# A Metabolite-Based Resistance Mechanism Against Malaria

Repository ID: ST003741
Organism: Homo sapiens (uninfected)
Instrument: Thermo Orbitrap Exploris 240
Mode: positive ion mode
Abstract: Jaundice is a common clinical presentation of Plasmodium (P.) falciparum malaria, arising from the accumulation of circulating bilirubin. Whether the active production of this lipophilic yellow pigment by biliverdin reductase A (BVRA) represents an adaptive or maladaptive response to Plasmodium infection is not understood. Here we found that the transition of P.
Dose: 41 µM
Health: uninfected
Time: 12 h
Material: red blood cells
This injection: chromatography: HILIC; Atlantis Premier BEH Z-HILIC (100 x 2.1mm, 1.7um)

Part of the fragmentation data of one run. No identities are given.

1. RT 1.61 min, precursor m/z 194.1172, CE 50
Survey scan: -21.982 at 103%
<mzs>135.044 194.118 142.680 58.065 117.394 56.678 56.354 45.250</mzs>
<intensities>100 64 18 17 15 15 14 13</intensities>

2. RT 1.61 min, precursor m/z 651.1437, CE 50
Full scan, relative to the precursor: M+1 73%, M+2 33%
<mzs>615.170 497.141 483.127 557.163 498.150 542.143 482.120 541.134 616.182 651.139 496.134 592.133 467.094 556.154</mzs>
<intensities>100 64 56 52 45 38 35 34 20 19 17 15 14 12</intensities>

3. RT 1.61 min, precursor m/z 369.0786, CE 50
<mzs>139.693 69.412 330.644 58.300 318.125 58.049 271.686 105.509 72.541 185.553</mzs>
<intensities>100 98 86 86 85 85 82 80 78 77</intensities>

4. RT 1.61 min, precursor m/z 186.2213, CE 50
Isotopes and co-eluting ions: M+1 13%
<mzs>57.070 186.222</mzs>
<intensities>100 43</intensities>

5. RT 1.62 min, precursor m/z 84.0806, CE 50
<mzs>42.034 84.080</mzs>
<intensities>100 24</intensities>

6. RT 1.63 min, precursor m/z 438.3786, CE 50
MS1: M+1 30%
<mzs>89.060 133.086 432.476 83.865 309.699</mzs>
<intensities>100 86 50 50 45</intensities>

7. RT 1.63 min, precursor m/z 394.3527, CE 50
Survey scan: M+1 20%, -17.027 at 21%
<mzs>55.454 85.083 55.055 128.262 100.776 124.890</mzs>
<intensities>100 95 91 91 89 79</intensities>

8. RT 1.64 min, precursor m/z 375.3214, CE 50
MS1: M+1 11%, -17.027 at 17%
<mzs>228.432 85.574 53.502 55.769 102.147 63.224</mzs>
<intensities>100 95 77 76 75 73</intensities>

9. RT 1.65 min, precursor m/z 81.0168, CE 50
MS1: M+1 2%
<mzs>81.017 65.993 63.006 42.034 64.014</mzs>
<intensities>100 23 10 3 3</intensities>

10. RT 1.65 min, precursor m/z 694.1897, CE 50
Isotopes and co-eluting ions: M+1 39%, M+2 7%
<mzs>616.177 557.164 498.151 497.141 483.127 482.119 498.059 471.322</mzs>
<intensities>100 73 63 37 14 5 4 3</intensities>

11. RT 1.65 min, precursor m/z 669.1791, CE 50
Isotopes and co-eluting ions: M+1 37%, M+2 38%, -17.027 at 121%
<mzs>616.177 498.151 557.164 601.763 331.410</mzs>
<intensities>100 91 90 71 70</intensities>

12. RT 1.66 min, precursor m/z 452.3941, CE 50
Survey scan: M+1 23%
<mzs>89.060 276.386 86.504 52.563 53.786 294.796 331.565 252.434</mzs>
<intensities>100 79 75 73 70 70 69 64</intensities>

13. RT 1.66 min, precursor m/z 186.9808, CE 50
<mzs>119.975 65.082 110.733 52.319 46.869 50.629</mzs>
<intensities>100 92 85 85 85 83</intensities>

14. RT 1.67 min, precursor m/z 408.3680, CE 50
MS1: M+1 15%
<mzs>131.133 73.723 64.173 79.643 53.516</mzs>
<intensities>100 89 86 86 77</intensities>

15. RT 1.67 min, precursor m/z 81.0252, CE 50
<mzs>65.993 63.006 42.034 64.014 64.986 48.991 61.011</mzs>
<intensities>100 44 12 9 5 4 3</intensities>

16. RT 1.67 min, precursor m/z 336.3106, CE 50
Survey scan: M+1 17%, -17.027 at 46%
<mzs>151.577 179.599 54.834 51.704 243.814 52.806</mzs>
<intensities>100 88 84 84 83 76</intensities>

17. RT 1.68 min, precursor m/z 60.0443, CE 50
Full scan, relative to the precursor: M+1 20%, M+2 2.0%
<mzs>60.044 43.018 42.034</mzs>
<intensities>100 30 1</intensities>

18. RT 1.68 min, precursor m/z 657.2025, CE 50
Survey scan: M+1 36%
<mzs>174.374 265.582 195.994 319.475 210.657 127.855</mzs>
<intensities>100 92 92 86 85 81</intensities>

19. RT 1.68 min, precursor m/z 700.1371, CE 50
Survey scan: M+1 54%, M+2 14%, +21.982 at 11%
<mzs>108.898 617.173 439.281 152.813</mzs>
<intensities>100 99 92 69</intensities>

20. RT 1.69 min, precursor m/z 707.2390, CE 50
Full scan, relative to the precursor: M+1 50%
<mzs>176.573 123.329 212.078 229.364</mzs>
<intensities>100 93 85 83</intensities>

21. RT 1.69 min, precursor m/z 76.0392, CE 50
<mzs>76.039 61.609 41.218 40.624 41.701 44.217</mzs>
<intensities>100 47 39 38 37 37</intensities>

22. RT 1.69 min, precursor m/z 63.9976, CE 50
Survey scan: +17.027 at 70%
<mzs>47.447</mzs>
<intensities>100</intensities>

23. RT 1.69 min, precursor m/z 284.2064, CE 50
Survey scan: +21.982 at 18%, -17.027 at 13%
<mzs>72.982 55.833</mzs>
<intensities>100 91</intensities>

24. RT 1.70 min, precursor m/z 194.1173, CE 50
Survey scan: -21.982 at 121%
<mzs>135.044 194.118 58.065 107.049</mzs>
<intensities>100 72 34 29</intensities>

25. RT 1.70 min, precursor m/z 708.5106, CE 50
<mzs>327.079 551.327 439.204 383.142 495.266 607.386 200.192 120.951 88.120</mzs>
<intensities>100 100 89 82 79 65 31 30 29</intensities>

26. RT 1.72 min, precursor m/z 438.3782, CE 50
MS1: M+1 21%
<mzs>89.060 64.826 210.079 240.605 90.925 77.777 51.573</mzs>
<intensities>100 40 38 37 36 36 36</intensities>

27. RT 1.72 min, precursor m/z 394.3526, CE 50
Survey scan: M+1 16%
<mzs>394.349 89.060 174.274 115.094 278.354 59.118 79.277</mzs>
<intensities>100 73 53 43 39 37 36</intensities>

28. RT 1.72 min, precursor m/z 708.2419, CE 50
<mzs>551.331 439.204 495.267 327.080 624.225 270.171 114.036 91.054</mzs>
<intensities>100 93 87 60 40 38 36 35</intensities>

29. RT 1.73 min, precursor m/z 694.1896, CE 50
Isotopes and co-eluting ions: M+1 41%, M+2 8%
<mzs>616.174 557.163 498.149 497.143 483.127 387.273 627.188 199.955 192.945</mzs>
<intensities>100 75 64 36 15 6 6 6 5</intensities>

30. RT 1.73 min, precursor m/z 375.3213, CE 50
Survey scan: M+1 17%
<mzs>50.422 68.783 309.477</mzs>
<intensities>100 86 86</intensities>
